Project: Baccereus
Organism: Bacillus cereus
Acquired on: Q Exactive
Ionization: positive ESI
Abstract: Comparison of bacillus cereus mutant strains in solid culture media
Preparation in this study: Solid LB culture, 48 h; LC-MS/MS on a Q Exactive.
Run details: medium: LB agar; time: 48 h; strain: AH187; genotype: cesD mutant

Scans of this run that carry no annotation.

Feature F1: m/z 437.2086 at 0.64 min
LARGE: 110.071, 156.077, 203.102, 437.213 | MEDIUM: 86.096, 136.076 | SMALL: 207.113, 322.187, 391.209, 419.203

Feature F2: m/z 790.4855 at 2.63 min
LARGE: 110.071, 183.149, 211.144, 223.155, 251.150, 330.202 | MEDIUM: 86.096, 178.134, 540.338, 790.482

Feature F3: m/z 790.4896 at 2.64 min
LARGE: 110.071, 183.149, 211.144, 223.155, 251.150, 330.202 | MEDIUM: 86.096, 178.134, 540.338, 790.483

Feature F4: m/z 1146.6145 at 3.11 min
LARGE: 1146.616 | MEDIUM: 534.303, 1047.540 | SMALL: 440.182, 507.811, 508.237, 520.545, 643.628, 647.383, 692.408

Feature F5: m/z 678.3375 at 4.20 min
LARGE: 183.149, 211.144, 258.051, 325.129, 353.124 | MEDIUM: 116.071, 326.207, 450.177 | SMALL: 95.013, 229.155

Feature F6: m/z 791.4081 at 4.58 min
LARGE: 229.154, 325.129 | MEDIUM: 183.149, 211.143, 258.050, 353.124 | SMALL: 257.067, 439.294, 450.175, 705.354

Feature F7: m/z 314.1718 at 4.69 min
LARGE: 268.096, 314.172 | MEDIUM: 286.106 | SMALL: 96.895, 108.111, 131.987, 154.863, 156.934, 188.069

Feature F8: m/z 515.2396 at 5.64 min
LARGE: 175.086, 190.032, 221.074 | SMALL: 100.021, 187.087, 213.075, 221.154, 261.185, 279.060, 295.171

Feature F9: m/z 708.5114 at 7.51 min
LARGE: 439.203, 495.265, 551.325 | MEDIUM: 383.139, 607.391, 663.452 | SMALL: 189.829, 257.924, 327.075, 636.927
